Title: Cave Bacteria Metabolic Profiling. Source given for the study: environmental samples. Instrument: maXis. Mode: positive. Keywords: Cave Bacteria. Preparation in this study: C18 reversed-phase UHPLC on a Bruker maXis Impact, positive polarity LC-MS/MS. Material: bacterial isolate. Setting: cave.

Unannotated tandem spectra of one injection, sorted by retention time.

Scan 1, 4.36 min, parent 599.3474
(116.071, 22)
(119.082, 20)
(120.081, 52)
(126.053, 17)
(167.118, 14)
(169.133, 34)
(183.150, 63)
(195.077, 13)
(195.112, 15)
(197.128, 57)
(211.145, 40)
(212.103, 10)
(213.085, 15)
(217.133, 63)
(229.153, 31)
(230.113, 65)
(245.134, 45)
(247.119, 74)
(263.137, 14)
(273.135, 11)
(275.112, 41)
(279.169, 31)
(280.166, 10)
(296.196, 58)
(298.176, 20)
(326.209, 22)
(331.160, 22)
(342.182, 19)
(360.192, 16)
(376.222, 39)
(377.228, 15)
(397.245, 31)
(473.276, 100)
(474.277, 30)
(475.280, 10)
(527.280, 19)

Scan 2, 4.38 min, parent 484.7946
(86.097, 9)
(120.080, 38)
(132.101, 15)
(169.134, 46)
(171.113, 34)
(171.146, 7)
(181.095, 7)
(197.128, 61)
(199.107, 51)
(199.143, 16)
(200.111, 10)
(217.133, 19)
(218.134, 8)
(229.149, 7)
(245.127, 10)
(279.169, 19)
(280.165, 24)
(296.196, 54)
(297.193, 14)
(298.176, 100)
(299.179, 24)
(342.181, 7)
(367.265, 7)
(369.248, 24)
(370.251, 8)
(376.219, 7)
(379.231, 8)
(395.263, 19)
(396.274, 8)
(397.243, 92)
(398.243, 23)
(399.254, 6)
(468.315, 10)
(473.274, 10)
(478.299, 12)
(479.298, 7)

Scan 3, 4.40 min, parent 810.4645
(183.146, 9)
(195.114, 5)
(200.138, 10)
(211.115, 4)
(211.142, 4)
(213.115, 5)
(215.139, 4)
(227.104, 3)
(228.131, 6)
(229.122, 3)
(229.153, 13)
(230.112, 4)
(244.126, 6)
(245.113, 3)
(246.117, 5)
(247.138, 3)
(263.138, 44)
(264.142, 11)
(283.113, 4)
(296.121, 3)
(296.194, 5)
(308.196, 4)
(314.168, 4)
(326.205, 6)
(328.208, 4)
(340.169, 3)
(360.190, 100)
(361.191, 28)
(395.268, 5)
(455.268, 4)
(457.242, 4)
(459.260, 4)
(473.275, 6)
(620.347, 5)
(638.343, 6)
(639.351, 4)

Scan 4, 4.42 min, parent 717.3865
(116.069, 10)
(169.133, 36)
(183.147, 11)
(195.110, 8)
(197.127, 17)
(215.138, 10)
(217.134, 12)
(229.152, 31)
(230.110, 10)
(244.127, 13)
(245.113, 100)
(246.119, 13)
(255.111, 10)
(292.129, 10)
(296.193, 11)
(310.138, 33)
(311.149, 8)
(326.202, 10)
(342.176, 19)
(355.161, 11)
(381.211, 34)
(382.214, 10)
(409.206, 55)
(410.209, 21)
(427.267, 14)
(431.187, 9)
(455.261, 15)
(472.285, 19)
(480.275, 12)
(486.272, 9)
(508.273, 31)
(555.331, 8)
(583.324, 41)
(584.324, 22)
(607.340, 14)
(682.400, 14)

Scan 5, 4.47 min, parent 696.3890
(86.095, 16)
(98.060, 13)
(116.071, 14)
(120.081, 30)
(148.059, 16)
(155.082, 11)
(183.148, 17)
(195.109, 11)
(197.129, 12)
(200.137, 41)
(217.130, 16)
(227.099, 19)
(229.153, 15)
(230.115, 13)
(245.113, 100)
(246.115, 18)
(269.153, 11)
(285.190, 11)
(308.197, 13)
(314.187, 13)
(342.180, 28)
(355.160, 14)
(365.226, 13)
(409.246, 17)
(455.264, 33)
(467.767, 12)
(472.281, 12)
(473.273, 31)
(554.327, 12)
(555.324, 14)
(583.320, 31)
(584.315, 12)
(621.342, 11)
(638.347, 18)
(682.391, 14)
(694.344, 11)

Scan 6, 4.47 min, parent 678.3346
(110.074, 5)
(116.070, 8)
(136.075, 3)
(155.084, 4)
(183.149, 66)
(184.154, 8)
(197.132, 4)
(207.119, 3)
(211.143, 56)
(212.144, 9)
(213.089, 4)
(217.135, 7)
(227.105, 4)
(227.124, 4)
(229.154, 15)
(230.110, 5)
(240.055, 6)
(245.117, 6)
(258.062, 16)
(259.061, 6)
(301.149, 4)
(308.199, 5)
(324.154, 4)
(325.139, 100)
(326.142, 25)
(326.204, 33)
(327.211, 5)
(337.145, 4)
(353.136, 47)
(354.135, 18)
(360.184, 4)
(366.225, 4)
(450.185, 11)
(451.194, 6)
(563.263, 12)
(637.282, 4)

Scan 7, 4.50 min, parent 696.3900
(120.081, 22)
(126.055, 13)
(148.057, 19)
(155.080, 13)
(169.131, 13)
(181.103, 21)
(183.150, 33)
(195.108, 14)
(200.139, 27)
(201.124, 19)
(213.124, 15)
(217.133, 31)
(228.134, 16)
(229.159, 15)
(245.114, 100)
(246.119, 13)
(253.138, 13)
(296.191, 15)
(342.182, 25)
(343.197, 13)
(358.221, 15)
(360.186, 17)
(376.220, 29)
(427.272, 19)
(455.265, 24)
(472.289, 14)
(473.277, 25)
(486.263, 14)
(537.298, 16)
(583.323, 25)
(620.338, 14)
(621.338, 14)
(638.354, 17)
(639.353, 16)
(647.272, 14)
(694.347, 25)

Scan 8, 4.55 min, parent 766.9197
(120.080, 12)
(169.133, 67)
(183.112, 8)
(183.150, 10)
(195.115, 9)
(197.128, 14)
(199.108, 24)
(211.142, 15)
(217.133, 10)
(227.104, 36)
(229.119, 20)
(230.110, 11)
(245.125, 17)
(268.200, 13)
(292.127, 19)
(296.194, 9)
(310.137, 42)
(342.180, 18)
(344.180, 83)
(345.180, 18)
(381.212, 42)
(409.206, 100)
(410.209, 16)
(411.211, 12)
(427.268, 15)
(455.262, 16)
(472.297, 17)
(480.280, 25)
(481.281, 16)
(508.275, 67)
(509.279, 27)
(555.331, 15)
(583.323, 75)
(584.326, 35)
(585.325, 11)
(607.341, 20)

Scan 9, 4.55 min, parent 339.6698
(95.024, 12)
(109.090, 7)
(112.087, 12)
(116.073, 15)
(140.052, 13)
(146.037, 20)
(167.060, 64)
(168.068, 7)
(185.070, 89)
(194.112, 9)
(195.058, 9)
(203.122, 9)
(212.053, 23)
(212.076, 16)
(213.064, 26)
(213.114, 7)
(217.139, 9)
(220.083, 10)
(222.101, 66)
(230.070, 12)
(231.126, 22)
(232.081, 7)
(240.051, 30)
(241.054, 19)
(254.087, 13)
(257.078, 10)
(258.061, 64)
(259.062, 10)
(269.093, 9)
(296.106, 19)
(297.140, 13)
(324.089, 8)
(325.139, 100)
(326.144, 20)
(337.143, 8)
(338.146, 8)

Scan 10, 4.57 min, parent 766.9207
(120.080, 21)
(169.133, 59)
(183.150, 13)
(197.127, 19)
(199.106, 26)
(217.134, 20)
(227.102, 48)
(229.117, 14)
(229.154, 14)
(245.129, 21)
(246.130, 11)
(268.200, 14)
(292.129, 20)
(296.196, 22)
(310.140, 67)
(314.184, 17)
(342.180, 18)
(344.180, 72)
(358.210, 12)
(381.212, 47)
(382.213, 16)
(409.208, 100)
(410.211, 33)
(411.213, 13)
(427.272, 16)
(455.270, 35)
(472.239, 14)
(480.283, 17)
(486.265, 12)
(508.273, 50)
(509.274, 20)
(555.329, 18)
(583.321, 87)
(584.326, 25)
(607.345, 19)
(682.397, 19)

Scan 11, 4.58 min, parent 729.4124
(116.075, 22)
(120.079, 38)
(138.120, 21)
(155.119, 32)
(169.133, 22)
(183.112, 57)
(195.111, 32)
(197.128, 32)
(199.108, 41)
(200.138, 91)
(211.145, 42)
(215.135, 31)
(217.135, 28)
(227.101, 62)
(229.118, 21)
(229.154, 28)
(238.102, 22)
(244.130, 22)
(245.119, 32)
(308.196, 23)
(314.177, 21)
(342.177, 80)
(344.180, 100)
(345.178, 24)
(358.218, 24)
(360.193, 34)
(402.168, 32)
(417.722, 21)
(427.260, 25)
(455.263, 43)
(467.275, 24)
(486.275, 29)
(583.316, 74)
(584.320, 33)
(620.344, 21)
(638.350, 31)

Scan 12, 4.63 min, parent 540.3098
(120.081, 49)
(132.102, 29)
(140.070, 17)
(167.116, 20)
(169.133, 100)
(185.090, 20)
(195.110, 21)
(197.128, 65)
(217.133, 38)
(218.133, 16)
(229.152, 14)
(245.128, 39)
(266.109, 12)
(279.172, 25)
(292.132, 29)
(294.181, 17)
(295.180, 21)
(296.195, 56)
(297.196, 14)
(310.140, 47)
(342.179, 18)
(360.195, 12)
(367.266, 14)
(376.222, 27)
(381.210, 36)
(393.247, 11)
(395.264, 47)
(409.206, 50)
(410.204, 15)
(473.274, 51)
(474.275, 21)
(480.285, 26)
(492.317, 19)
(493.324, 14)
(508.269, 32)
(509.279, 16)

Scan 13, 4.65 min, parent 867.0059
(120.080, 8)
(126.055, 4)
(167.116, 3)
(169.135, 3)
(195.112, 7)
(197.126, 6)
(200.138, 7)
(217.133, 9)
(228.130, 5)
(229.154, 2)
(230.113, 3)
(245.127, 13)
(246.127, 2)
(279.168, 7)
(280.171, 2)
(280.203, 2)
(308.195, 6)
(314.183, 3)
(342.179, 15)
(343.183, 3)
(360.192, 7)
(376.223, 17)
(377.222, 5)
(391.233, 2)
(409.242, 4)
(473.275, 100)
(474.278, 35)
(475.281, 7)
(535.317, 3)
(537.301, 5)
(572.346, 6)
(620.345, 2)
(638.349, 8)
(639.345, 3)
(834.459, 4)
(865.471, 6)

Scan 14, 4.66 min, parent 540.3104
(86.095, 51)
(116.067, 33)
(120.081, 47)
(130.068, 27)
(136.077, 25)
(155.078, 25)
(169.132, 100)
(183.148, 44)
(185.095, 33)
(187.101, 28)
(195.113, 37)
(197.125, 85)
(198.123, 25)
(211.145, 27)
(213.089, 36)
(217.134, 69)
(218.136, 28)
(229.151, 29)
(245.123, 41)
(266.118, 41)
(267.119, 25)
(279.168, 35)
(280.177, 32)
(292.128, 41)
(296.195, 47)
(310.138, 74)
(337.219, 35)
(342.173, 48)
(376.219, 57)
(381.213, 54)
(393.244, 27)
(395.262, 77)
(409.209, 95)
(473.268, 75)
(474.279, 39)
(508.274, 31)

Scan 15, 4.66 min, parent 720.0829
(115.085, 18)
(120.076, 18)
(169.131, 16)
(173.129, 32)
(183.147, 12)
(195.110, 12)
(197.126, 15)
(201.123, 14)
(217.132, 28)
(218.136, 11)
(226.115, 20)
(229.153, 18)
(230.111, 28)
(243.106, 12)
(245.128, 15)
(251.139, 11)
(279.172, 16)
(296.195, 13)
(308.196, 12)
(326.206, 12)
(332.153, 13)
(340.162, 39)
(341.160, 14)
(342.179, 19)
(365.212, 13)
(376.221, 38)
(391.234, 18)
(395.258, 16)
(426.256, 13)
(427.260, 11)
(453.246, 29)
(473.274, 100)
(474.281, 29)
(550.313, 11)
(653.357, 18)
(684.881, 12)

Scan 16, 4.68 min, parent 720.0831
(86.099, 23)
(120.080, 29)
(126.056, 29)
(129.105, 20)
(169.136, 26)
(173.125, 21)
(183.148, 37)
(195.106, 22)
(197.129, 20)
(217.130, 46)
(226.118, 34)
(229.154, 43)
(244.128, 26)
(245.125, 34)
(279.175, 26)
(296.196, 33)
(326.206, 65)
(340.159, 40)
(342.179, 27)
(357.186, 31)
(365.215, 42)
(366.222, 28)
(376.224, 33)
(393.209, 32)
(395.266, 22)
(410.238, 21)
(437.203, 20)
(453.244, 43)
(454.253, 25)
(473.272, 100)
(474.276, 33)
(594.315, 22)
(620.358, 25)
(635.357, 26)
(638.340, 22)
(653.355, 34)

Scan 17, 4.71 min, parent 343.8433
(84.082, 22)
(95.059, 21)
(110.071, 100)
(110.097, 20)
(111.071, 22)
(115.090, 19)
(120.079, 18)
(123.056, 16)
(129.100, 22)
(130.084, 23)
(155.101, 21)
(168.083, 19)
(168.120, 19)
(181.061, 15)
(181.096, 17)
(184.105, 18)
(186.131, 17)
(195.116, 19)
(205.094, 15)
(207.097, 18)
(218.054, 16)
(223.093, 15)
(224.088, 26)
(231.128, 19)
(235.136, 20)
(240.130, 30)
(244.166, 29)
(250.219, 15)
(264.135, 16)
(279.140, 15)
(285.063, 18)
(298.143, 15)
(313.176, 15)
(323.166, 16)
(341.182, 35)
(342.155, 16)

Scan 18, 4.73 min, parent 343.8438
(84.048, 14)
(84.080, 37)
(93.046, 17)
(103.057, 9)
(110.071, 100)
(120.080, 17)
(129.104, 14)
(130.087, 12)
(139.076, 13)
(147.114, 16)
(155.094, 23)
(163.083, 9)
(167.116, 17)
(181.095, 11)
(184.109, 10)
(195.082, 12)
(195.114, 10)
(197.093, 10)
(211.107, 9)
(217.130, 11)
(226.147, 13)
(234.149, 10)
(235.133, 20)
(237.135, 11)
(240.133, 21)
(241.118, 10)
(244.165, 28)
(249.107, 10)
(265.116, 10)
(266.164, 10)
(277.151, 10)
(300.159, 12)
(304.106, 10)
(313.181, 11)
(334.131, 12)
(341.181, 20)

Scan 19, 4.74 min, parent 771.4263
(86.094, 26)
(102.063, 17)
(116.068, 17)
(126.061, 19)
(129.100, 25)
(147.077, 30)
(147.110, 17)
(148.059, 18)
(148.079, 29)
(197.124, 38)
(211.142, 35)
(215.134, 25)
(217.131, 19)
(227.103, 26)
(229.155, 37)
(230.156, 18)
(244.126, 18)
(245.121, 54)
(279.167, 18)
(281.148, 19)
(299.086, 18)
(321.129, 18)
(326.208, 47)
(342.174, 24)
(344.180, 22)
(363.687, 18)
(376.224, 39)
(377.222, 18)
(415.225, 18)
(422.230, 27)
(456.703, 18)
(473.272, 100)
(474.275, 48)
(475.273, 18)
(572.339, 19)
(690.647, 17)

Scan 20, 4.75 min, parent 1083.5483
(116.075, 14)
(217.124, 17)
(230.113, 29)
(244.133, 16)
(245.124, 20)
(252.134, 13)
(298.142, 19)
(303.946, 14)
(324.099, 14)
(326.202, 18)
(337.138, 15)
(337.223, 18)
(340.168, 14)
(344.183, 17)
(365.219, 42)
(376.153, 13)
(376.204, 24)
(448.231, 18)
(454.255, 14)
(455.260, 16)
(472.294, 16)
(473.274, 67)
(474.281, 21)
(566.286, 15)
(566.778, 15)
(609.320, 18)
(621.405, 14)
(719.405, 16)
(758.195, 14)
(759.985, 14)
(812.419, 17)
(813.043, 18)
(839.439, 19)
(864.415, 14)
(931.267, 14)
(1083.552, 100)

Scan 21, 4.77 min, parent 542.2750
(84.042, 17)
(116.069, 50)
(120.055, 31)
(136.075, 18)
(183.148, 35)
(185.071, 20)
(185.090, 19)
(211.141, 28)
(213.087, 34)
(217.133, 17)
(218.096, 26)
(227.112, 19)
(229.153, 100)
(233.133, 70)
(244.128, 29)
(245.128, 58)
(252.079, 41)
(261.135, 60)
(263.138, 23)
(266.145, 19)
(268.103, 29)
(269.111, 18)
(278.089, 21)
(296.101, 25)
(297.180, 16)
(312.145, 18)
(337.160, 30)
(353.136, 47)
(358.182, 18)
(364.170, 21)
(375.151, 17)
(392.161, 18)
(471.273, 24)
(473.280, 18)
(477.257, 18)
(505.260, 17)

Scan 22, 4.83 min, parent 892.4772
(100.054, 5)
(120.074, 4)
(129.104, 5)
(203.229, 4)
(211.150, 4)
(217.124, 5)
(218.061, 4)
(230.152, 3)
(244.132, 4)
(244.175, 4)
(256.073, 4)
(266.155, 6)
(313.118, 4)
(314.167, 5)
(344.184, 6)
(362.195, 4)
(395.202, 4)
(401.144, 4)
(410.232, 4)
(473.273, 7)
(474.269, 7)
(481.734, 4)
(507.071, 5)
(522.749, 4)
(571.572, 4)
(631.539, 4)
(632.356, 4)
(646.336, 4)
(648.010, 4)
(763.943, 4)
(779.395, 16)
(780.395, 8)
(800.779, 4)
(830.118, 4)
(881.140, 4)
(892.476, 100)

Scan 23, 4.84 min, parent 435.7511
(91.057, 24)
(110.072, 21)
(120.079, 100)
(128.023, 26)
(129.102, 24)
(132.049, 21)
(134.016, 21)
(138.052, 20)
(142.101, 21)
(146.099, 21)
(158.093, 20)
(167.112, 33)
(171.152, 42)
(172.099, 37)
(192.136, 24)
(195.114, 43)
(199.023, 19)
(199.118, 37)
(200.101, 25)
(211.115, 25)
(217.129, 40)
(244.218, 19)
(245.130, 25)
(250.137, 22)
(266.155, 20)
(279.176, 52)
(299.157, 58)
(302.085, 19)
(307.195, 20)
(308.168, 20)
(310.156, 23)
(324.208, 20)
(338.229, 26)
(342.184, 37)
(343.173, 24)
(393.259, 21)

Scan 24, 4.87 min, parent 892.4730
(102.056, 9)
(108.077, 8)
(184.092, 8)
(195.122, 8)
(199.106, 12)
(211.142, 10)
(227.098, 8)
(229.155, 19)
(244.124, 10)
(251.916, 8)
(311.151, 8)
(314.181, 8)
(326.212, 21)
(344.178, 8)
(360.180, 19)
(392.263, 10)
(461.994, 8)
(473.268, 28)
(536.131, 9)
(549.730, 9)
(551.329, 8)
(554.197, 8)
(564.225, 10)
(565.104, 8)
(635.812, 8)
(638.367, 9)
(658.792, 8)
(701.334, 9)
(708.342, 9)
(711.663, 9)
(756.406, 9)
(779.380, 11)
(802.366, 8)
(843.302, 8)
(889.471, 10)
(892.476, 100)

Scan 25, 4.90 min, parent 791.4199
(129.102, 10)
(156.067, 10)
(183.150, 34)
(183.182, 10)
(203.980, 10)
(211.146, 17)
(212.145, 18)
(226.127, 16)
(229.154, 100)
(230.113, 14)
(230.153, 14)
(245.134, 12)
(325.143, 68)
(326.134, 24)
(352.225, 13)
(353.136, 55)
(354.135, 23)
(397.194, 10)
(437.171, 14)
(439.291, 10)
(450.184, 14)
(450.669, 11)
(451.180, 16)
(460.551, 10)
(473.281, 14)
(482.223, 12)
(484.828, 12)
(487.119, 10)
(541.312, 10)
(563.261, 17)
(564.270, 19)
(583.697, 11)
(625.907, 12)
(746.760, 11)
(757.362, 10)
(791.425, 12)

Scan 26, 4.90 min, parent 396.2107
(86.097, 12)
(110.071, 20)
(112.074, 21)
(130.063, 12)
(130.085, 11)
(133.971, 13)
(154.094, 16)
(155.088, 14)
(172.075, 11)
(195.060, 21)
(202.108, 11)
(213.064, 15)
(226.139, 13)
(229.156, 18)
(230.062, 17)
(240.050, 13)
(248.117, 14)
(249.173, 11)
(253.125, 12)
(254.090, 18)
(257.074, 27)
(258.063, 33)
(259.112, 13)
(264.115, 13)
(266.129, 49)
(269.085, 11)
(273.125, 16)
(278.066, 16)
(294.116, 15)
(299.220, 12)
(313.195, 11)
(325.141, 100)
(326.137, 27)
(339.160, 11)
(343.158, 11)
(353.137, 16)

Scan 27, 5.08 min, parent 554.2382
(106.053, 5)
(110.070, 4)
(116.071, 7)
(120.081, 4)
(136.037, 4)
(146.052, 4)
(147.076, 6)
(172.119, 5)
(179.118, 5)
(185.068, 8)
(195.056, 7)
(199.079, 4)
(212.047, 4)
(213.070, 8)
(214.076, 6)
(225.118, 4)
(240.110, 5)
(263.143, 6)
(264.111, 100)
(265.114, 14)
(266.093, 4)
(267.109, 6)
(278.189, 4)
(280.142, 8)
(285.074, 4)
(292.105, 43)
(293.111, 9)
(295.182, 5)
(299.126, 5)
(308.149, 4)
(335.178, 4)
(360.196, 6)
(405.263, 5)
(408.210, 6)
(427.743, 4)
(439.252, 4)

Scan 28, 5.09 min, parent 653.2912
(86.101, 17)
(110.068, 15)
(136.074, 14)
(147.094, 14)
(166.083, 14)
(179.139, 14)
(182.083, 14)
(213.077, 14)
(215.127, 16)
(217.116, 50)
(218.134, 15)
(229.159, 21)
(244.130, 14)
(245.082, 14)
(260.096, 15)
(266.128, 19)
(276.159, 15)
(281.131, 14)
(283.091, 14)
(296.104, 57)
(298.153, 34)
(303.185, 16)
(324.095, 100)
(326.209, 19)
(350.201, 16)
(357.162, 16)
(386.068, 16)
(438.192, 14)
(491.565, 18)
(506.677, 14)
(523.210, 14)
(539.718, 18)
(566.172, 15)
(594.286, 14)
(642.763, 16)
(651.247, 17)

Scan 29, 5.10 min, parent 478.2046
(86.101, 13)
(105.033, 100)
(116.072, 17)
(120.082, 11)
(139.087, 11)
(140.078, 11)
(146.036, 17)
(148.084, 11)
(171.104, 15)
(186.100, 27)
(194.980, 11)
(199.127, 11)
(211.044, 15)
(212.127, 18)
(212.147, 20)
(213.058, 13)
(214.148, 13)
(221.090, 12)
(227.105, 13)
(231.126, 71)
(247.056, 20)
(251.809, 12)
(266.139, 13)
(267.088, 16)
(268.071, 12)
(269.780, 11)
(293.101, 11)
(309.198, 11)
(322.134, 12)
(335.148, 39)
(335.826, 12)
(370.672, 12)
(387.198, 11)
(440.695, 12)
(451.164, 13)
(464.887, 11)

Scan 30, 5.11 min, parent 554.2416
(84.045, 5)
(130.064, 7)
(139.087, 5)
(140.141, 5)
(147.081, 8)
(168.065, 7)
(183.150, 5)
(185.071, 10)
(186.072, 11)
(195.056, 7)
(212.091, 7)
(213.066, 20)
(224.079, 5)
(229.117, 6)
(241.085, 5)
(244.129, 28)
(245.133, 6)
(246.082, 5)
(259.177, 5)
(263.135, 15)
(264.112, 28)
(265.116, 11)
(280.142, 100)
(281.147, 29)
(282.156, 7)
(288.042, 5)
(292.101, 21)
(293.113, 8)
(308.138, 44)
(309.144, 10)
(313.199, 6)
(346.166, 5)
(360.186, 16)
(398.191, 6)
(401.168, 6)
(433.733, 6)

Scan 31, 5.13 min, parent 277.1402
(67.946, 15)
(84.045, 14)
(84.079, 12)
(93.065, 14)
(129.103, 14)
(130.053, 14)
(131.069, 13)
(132.957, 12)
(139.138, 13)
(140.052, 12)
(143.086, 15)
(147.077, 13)
(148.101, 17)
(159.089, 11)
(167.059, 100)
(170.959, 12)
(171.039, 12)
(173.053, 12)
(175.084, 18)
(179.094, 14)
(185.073, 89)
(186.074, 14)
(186.100, 13)
(188.971, 13)
(191.089, 13)
(194.071, 13)
(195.058, 39)
(201.046, 41)
(208.129, 12)
(211.819, 14)
(212.086, 13)
(212.207, 15)
(213.069, 54)
(216.897, 16)
(238.089, 31)
(277.140, 16)

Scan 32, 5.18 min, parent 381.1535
(70.088, 5)
(70.909, 6)
(77.039, 9)
(86.098, 6)
(105.034, 100)
(116.001, 7)
(117.061, 6)
(120.059, 6)
(120.081, 7)
(130.108, 6)
(136.074, 6)
(139.089, 6)
(141.103, 6)
(146.034, 16)
(148.045, 6)
(156.080, 6)
(159.092, 6)
(163.062, 8)
(166.049, 6)
(175.061, 6)
(185.075, 6)
(186.095, 14)
(209.974, 6)
(212.917, 6)
(213.065, 6)
(221.077, 6)
(231.125, 20)
(262.130, 6)
(262.996, 6)
(267.168, 6)
(279.078, 7)
(280.141, 19)
(283.138, 6)
(319.056, 7)
(331.206, 8)
(381.155, 33)

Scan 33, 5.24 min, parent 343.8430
(82.050, 11)
(84.084, 17)
(93.048, 11)
(110.071, 49)
(112.080, 9)
(120.079, 17)
(129.099, 13)
(135.056, 9)
(155.060, 8)
(158.068, 11)
(161.101, 11)
(175.100, 8)
(183.111, 9)
(183.147, 8)
(184.107, 9)
(190.108, 10)
(203.212, 9)
(217.147, 8)
(222.061, 12)
(223.130, 8)
(227.138, 11)
(240.078, 28)
(240.230, 100)
(241.232, 17)
(244.166, 15)
(245.128, 9)
(249.142, 15)
(250.063, 10)
(251.132, 8)
(266.159, 12)
(274.159, 10)
(285.037, 10)
(295.211, 10)
(323.194, 8)
(335.148, 27)
(341.182, 14)

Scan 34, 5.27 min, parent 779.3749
(93.069, 4)
(95.058, 4)
(122.058, 4)
(167.072, 5)
(175.118, 5)
(186.072, 4)
(198.152, 4)
(224.075, 5)
(226.117, 8)
(227.113, 5)
(229.118, 5)
(246.120, 4)
(278.027, 4)
(279.810, 4)
(280.145, 70)
(281.144, 17)
(308.137, 100)
(309.069, 4)
(309.141, 21)
(310.139, 7)
(314.156, 4)
(326.201, 8)
(355.161, 6)
(356.171, 5)
(374.109, 5)
(405.176, 5)
(455.210, 9)
(472.235, 17)
(473.253, 9)
(514.551, 4)
(515.769, 4)
(553.161, 4)
(561.241, 5)
(561.307, 4)
(697.387, 4)
(714.304, 4)

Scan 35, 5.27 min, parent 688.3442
(97.991, 12)
(116.069, 23)
(120.053, 12)
(124.102, 9)
(147.116, 17)
(167.123, 11)
(175.084, 10)
(179.009, 10)
(183.149, 34)
(186.124, 10)
(211.145, 36)
(212.145, 19)
(229.153, 23)
(250.055, 14)
(263.164, 10)
(267.118, 9)
(268.069, 11)
(269.080, 9)
(305.049, 9)
(326.204, 21)
(335.148, 100)
(336.150, 14)
(349.157, 10)
(363.142, 50)
(364.138, 10)
(366.177, 9)
(392.114, 10)
(419.113, 10)
(450.138, 11)
(452.220, 9)
(456.270, 9)
(460.215, 12)
(539.998, 23)
(574.286, 11)
(577.743, 11)
(622.032, 11)

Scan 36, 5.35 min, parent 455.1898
(84.077, 9)
(105.066, 7)
(110.067, 7)
(117.055, 6)
(129.102, 7)
(131.093, 8)
(133.083, 7)
(136.074, 7)
(167.062, 16)
(172.072, 6)
(185.071, 12)
(194.830, 9)
(195.052, 19)
(196.053, 6)
(212.077, 11)
(213.067, 21)
(214.074, 7)
(226.061, 7)
(229.156, 8)
(236.082, 8)
(265.134, 7)
(266.125, 6)
(268.101, 6)
(278.079, 7)
(280.143, 100)
(281.145, 12)
(284.112, 7)
(289.120, 7)
(291.069, 7)
(296.101, 52)
(297.100, 12)
(308.134, 11)
(323.094, 7)
(337.141, 7)
(395.949, 8)
(442.248, 7)

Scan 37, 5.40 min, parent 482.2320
(77.968, 3)
(91.057, 3)
(112.093, 3)
(115.055, 3)
(117.073, 4)
(119.124, 3)
(122.071, 3)
(129.102, 4)
(133.111, 3)
(135.084, 3)
(139.119, 3)
(141.110, 3)
(144.046, 3)
(144.081, 100)
(145.085, 8)
(155.057, 3)
(170.063, 3)
(184.103, 3)
(221.094, 14)
(229.154, 3)
(257.124, 3)
(288.140, 3)
(311.218, 3)
(337.139, 3)
(338.150, 8)
(339.157, 33)
(339.270, 3)
(340.162, 8)
(341.162, 5)
(350.187, 3)
(352.135, 3)
(354.159, 3)
(362.074, 3)
(430.791, 3)
(444.220, 3)
(482.231, 6)

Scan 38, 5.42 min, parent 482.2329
(83.081, 3)
(102.095, 3)
(115.058, 3)
(117.069, 3)
(123.119, 3)
(134.973, 3)
(143.070, 9)
(144.080, 100)
(144.127, 3)
(145.085, 17)
(158.088, 4)
(195.094, 4)
(200.098, 3)
(209.090, 3)
(220.083, 3)
(221.096, 7)
(222.105, 5)
(223.085, 3)
(223.136, 3)
(271.077, 3)
(285.068, 3)
(285.091, 3)
(310.101, 4)
(316.083, 3)
(337.144, 8)
(339.159, 33)
(339.226, 4)
(340.162, 10)
(341.175, 3)
(341.228, 4)
(352.224, 3)
(384.118, 3)
(403.692, 3)
(404.047, 3)
(454.225, 3)
(482.231, 8)

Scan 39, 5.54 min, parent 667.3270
(103.053, 7)
(108.040, 7)
(120.075, 10)
(130.065, 6)
(132.101, 7)
(161.005, 6)
(195.054, 8)
(209.082, 6)
(211.157, 6)
(213.067, 13)
(214.071, 7)
(229.153, 10)
(264.114, 94)
(265.114, 19)
(292.106, 100)
(293.113, 25)
(294.115, 6)
(296.120, 7)
(305.064, 6)
(312.197, 7)
(323.119, 7)
(401.669, 7)
(414.138, 6)
(425.103, 7)
(448.945, 7)
(450.231, 6)
(452.693, 7)
(460.056, 6)
(467.496, 6)
(473.280, 9)
(504.273, 6)
(622.023, 23)
(622.287, 7)
(623.026, 7)
(645.341, 6)
(650.375, 7)

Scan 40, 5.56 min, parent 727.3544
(86.101, 9)
(103.908, 8)
(116.073, 8)
(121.878, 8)
(183.149, 67)
(184.148, 14)
(196.139, 8)
(201.084, 8)
(211.143, 53)
(212.149, 16)
(227.102, 7)
(229.150, 10)
(230.104, 10)
(230.162, 8)
(241.109, 7)
(261.075, 7)
(271.067, 7)
(289.068, 10)
(307.087, 8)
(326.208, 17)
(327.217, 16)
(374.160, 100)
(375.163, 22)
(395.132, 7)
(402.154, 49)
(402.690, 7)
(403.164, 19)
(436.370, 9)
(467.655, 7)
(496.190, 7)
(499.206, 13)
(500.214, 9)
(506.520, 7)
(580.053, 7)
(605.782, 7)
(727.349, 8)
